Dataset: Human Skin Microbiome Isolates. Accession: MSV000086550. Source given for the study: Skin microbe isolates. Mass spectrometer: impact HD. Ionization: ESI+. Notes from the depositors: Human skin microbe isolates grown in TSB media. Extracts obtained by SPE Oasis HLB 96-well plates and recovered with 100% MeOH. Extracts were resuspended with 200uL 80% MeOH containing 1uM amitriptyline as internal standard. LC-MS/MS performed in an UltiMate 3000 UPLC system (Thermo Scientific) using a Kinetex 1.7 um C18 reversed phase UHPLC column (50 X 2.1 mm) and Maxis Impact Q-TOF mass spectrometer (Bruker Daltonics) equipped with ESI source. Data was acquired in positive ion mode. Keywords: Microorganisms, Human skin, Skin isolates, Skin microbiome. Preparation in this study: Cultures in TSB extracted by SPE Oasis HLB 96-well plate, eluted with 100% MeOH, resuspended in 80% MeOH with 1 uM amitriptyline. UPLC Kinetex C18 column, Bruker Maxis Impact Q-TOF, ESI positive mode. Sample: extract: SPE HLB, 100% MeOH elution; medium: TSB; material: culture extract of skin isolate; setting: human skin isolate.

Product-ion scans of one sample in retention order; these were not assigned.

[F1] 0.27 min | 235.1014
(70.0290,5)
(81.0104,3)
(82.0185,8)
(83.0266,6)
(93.0121,6)
(110.0412,100)
(111.0443,4)
(121.0107,4)
(137.0438,3)
(138.0404,3)
(149.0457,3)
(154.0489,6)
(162.0787,17)
(166.0374,5)
(207.1044,7)
(217.0894,8)
(235.1015,52)

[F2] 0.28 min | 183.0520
(70.0286,9)
(77.0031,4)
(84.0466,8)
(86.0273,4)
(91.0213,100)
(92.0247,10)
(95.0174,38)
(103.0237,4)
(107.0184,19)
(109.0349,4)
(110.0413,13)
(111.9977,7)
(118.0355,6)
(119.0200,47)
(120.0241,8)
(121.0040,4)
(123.0158,28)
(124.0219,4)
(136.0485,43)
(137.0512,7)
(140.0142,4)
(147.0190,7)

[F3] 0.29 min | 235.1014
(70.0289,6)
(81.0106,4)
(82.0183,9)
(83.0263,7)
(93.0123,7)
(110.0412,100)
(111.0435,4)
(121.0110,4)
(137.0444,3)
(138.0400,2)
(146.0348,3)
(149.0456,3)
(154.0488,5)
(162.0784,14)
(166.0378,4)
(207.1044,6)
(217.0899,7)
(235.1015,39)

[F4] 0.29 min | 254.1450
(70.0290,4)
(98.0285,12)
(122.0679,4)
(125.0429,24)
(154.0486,3)
(166.1105,3)
(167.0946,40)
(168.0982,3)
(169.1101,2)
(194.1080,10)
(195.0921,100)
(196.0950,7)
(197.1069,2)
(254.1448,8)

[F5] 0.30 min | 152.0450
(60.9732,4)
(70.0286,15)
(77.0041,11)
(79.0212,6)
(80.0151,16)
(81.0220,8)
(82.0310,15)
(84.0480,8)
(92.9756,4)
(94.0326,16)
(106.0343,28)
(107.0380,4)
(108.0136,8)
(109.0208,5)
(110.0044,12)
(123.0397,5)
(124.0467,9)
(127.0582,12)
(134.0328,100)
(135.0027,38)
(135.0358,6)
(137.0209,4)

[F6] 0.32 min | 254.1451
(70.0292,5)
(84.0470,6)
(98.0280,12)
(110.0413,5)
(122.0678,4)
(125.0429,22)
(129.0744,3)
(154.0483,2)
(166.1106,3)
(167.0944,41)
(168.0966,3)
(194.1075,10)
(195.0918,100)
(196.0947,7)
(197.1048,2)
(254.1436,7)

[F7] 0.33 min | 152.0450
(70.0295,3)
(77.0037,8)
(79.0196,7)
(80.0150,12)
(81.0222,5)
(82.0307,4)
(94.0329,12)
(95.0175,3)
(96.0495,2)
(105.0139,3)
(106.0347,22)
(107.0413,4)
(108.0140,5)
(110.0046,12)
(122.0321,4)
(123.0385,6)
(124.0480,8)
(127.0584,2)
(134.0328,100)
(135.0030,23)
(135.0365,5)

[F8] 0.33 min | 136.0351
(66.9922,2)
(91.0212,2)
(91.9916,21)
(94.0078,5)
(109.0198,4)
(119.0063,100)
(120.0093,4)
(136.0347,40)

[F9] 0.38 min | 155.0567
(68.0127,4)
(70.0292,88)
(72.9000,4)
(80.0146,3)
(82.0309,66)
(83.0381,8)
(85.0064,16)
(92.9868,3)
(95.0279,4)
(98.0285,14)
(99.0608,15)
(108.0379,8)
(110.0313,7)
(111.9981,3)
(114.0124,4)
(124.0368,4)
(127.0587,44)
(130.0385,4)
(136.0504,7)
(138.0283,4)
(153.0413,6)
(155.0567,100)

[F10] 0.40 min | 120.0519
(77.0035,40)
(80.9995,4)
(91.0208,58)
(92.0244,6)
(95.0173,28)
(102.0144,23)
(103.0230,100)
(104.0244,7)
(105.0132,9)
(117.0273,11)
(118.0368,14)
(120.0512,15)

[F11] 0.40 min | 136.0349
(64.9774,2)
(66.9923,3)
(91.0220,2)
(91.9915,18)
(94.0079,8)
(109.0212,6)
(119.0065,100)
(120.0083,4)
(136.0346,48)

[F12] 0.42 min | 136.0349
(64.9763,3)
(91.0210,5)
(91.9918,21)
(94.0090,5)
(107.0182,2)
(109.0202,3)
(119.0063,100)
(136.0348,33)
